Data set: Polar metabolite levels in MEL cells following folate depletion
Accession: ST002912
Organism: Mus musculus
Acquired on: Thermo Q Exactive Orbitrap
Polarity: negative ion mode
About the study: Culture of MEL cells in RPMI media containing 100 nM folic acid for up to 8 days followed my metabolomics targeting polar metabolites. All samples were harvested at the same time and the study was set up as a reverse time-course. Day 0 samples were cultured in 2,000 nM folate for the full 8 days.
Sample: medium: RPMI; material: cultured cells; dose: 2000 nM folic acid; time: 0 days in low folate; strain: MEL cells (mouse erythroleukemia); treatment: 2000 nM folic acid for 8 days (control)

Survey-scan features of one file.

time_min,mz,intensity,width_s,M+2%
8.92,103.999,4.0e5,14,-
8.92,124.988,3.4e5,23,-
8.92,152.996,3.3e5,29,-
8.92,142.051,3.3e5,23,-
8.92,188.021,3.0e5,23,-
8.92,162.071,2.9e5,9,-
8.92,207.015,2.8e5,23,-
8.92,152.989,2.8e5,18,-
8.92,208.002,2.6e5,16,-
8.92,130.999,2.4e5,16,-
8.92,347.077,2.3e5,14,-
8.92,329.154,2.2e5,20,-
8.92,164.012,2.0e5,18,-
8.92,607.136,1.8e5,14,-
8.92,138.020,1.7e5,23,-
8.92,244.005,1.7e5,25,-
8.92,213.017,1.1e5,14,-
8.92,96.945,7.3e4,11,-
8.96,223.998,4.7e5,14,-
8.96,352.029,4.3e5,16,-
8.96,97.973,4.0e5,32,-
8.96,162.840,3.8e5,14,-
8.96,160.842,3.7e5,14,-
8.96,145.051,2.6e5,20,-
8.96,237.125,2.5e5,34,-
8.96,154.015,2.4e5,11,-
8.96,249.110,2.3e5,11,-
8.96,210.000,1.5e5,14,-
8.96,609.133,1.5e5,9,-
8.96,131.024,1.3e5,25,-
8.96,335.044,1.3e5,9,-
8.96,173.082,1.2e5,11,-
8.96,96.995,1.2e5,11,-
8.96,97.002,1.2e5,18,-
8.96,127.015,1.1e5,41,-
8.96,162.041,1.1e5,27,-
8.99,766.115,4.5e5,11,-
8.99,274.982,3.0e5,14,-
8.99,134.895,2.6e5,16,-
8.99,82.954,2.4e5,20,-
8.99,367.107,2.3e5,14,-
8.99,316.118,1.7e5,11,-
8.99,156.031,1.4e5,20,-
8.99,276.979,1.0e5,9,-
8.99,88.012,8.9e4,16,-
9.03,382.552,5.5e5,18,-
9.03,199.806,4.9e5,14,-
9.03,176.029,4.5e5,11,-
9.03,110.025,3.9e5,27,-
9.03,448.124,3.0e5,11,-
9.03,226.049,2.5e5,11,-
9.03,357.069,2.4e5,11,-
9.03,254.698,2.3e5,14,-
9.03,74.962,2.1e5,14,-
9.03,188.010,1.8e5,9,-
9.03,143.108,1.6e5,18,-
9.03,281.249,1.4e5,18,-
9.03,394.082,1.4e5,16,-
9.03,108.938,1.3e5,16,-
9.03,378.087,1.1e5,14,-
9.03,118.952,9.5e4,18,-
9.03,436.161,9.1e4,9,-
9.03,157.087,8.4e4,16,-
9.03,76.959,8.3e4,14,-
9.03,112.041,8.0e4,11,-
9.03,511.103,3.4e4,14,-
9.07,254.016,4.2e5,18,-
9.07,353.091,2.3e5,9,-
9.07,337.042,2.3e5,16,-
9.07,192.989,2.2e5,11,-
9.07,378.074,1.9e5,23,-
9.07,256.237,1.7e5,18,-
9.07,100.004,1.6e5,18,-
9.07,396.097,1.2e5,14,-
9.07,156.968,1.1e5,16,-
9.07,78.959,1.1e5,9,-
9.07,171.103,1.0e5,16,-
9.07,253.218,1.0e5,18,-
9.07,136.892,1.0e5,9,-
9.07,398.059,9.2e4,16,-
9.07,270.947,8.6e4,11,-
9.07,170.045,8.1e4,14,-
9.07,226.979,7.7e4,9,-
9.07,215.115,7.3e4,11,-
9.07,175.062,7.0e4,14,-
9.07,319.032,5.4e4,9,-
9.07,506.082,4.7e4,9,-
9.07,277.145,4.4e4,9,-
9.07,508.081,2.9e4,7,-
9.11,384.052,5.1e5,20,-
9.11,694.134,4.8e5,18,-
9.11,92.048,3.2e5,9,-
9.11,157.124,1.9e5,23,-
9.11,243.028,1.9e5,14,-
9.11,292.032,1.7e5,11,-
9.11,144.976,1.7e5,18,-
9.11,365.054,1.5e5,11,-
9.11,355.053,1.5e5,18,-
9.11,265.149,9.4e4,16,-
9.11,136.041,9.3e4,16,-
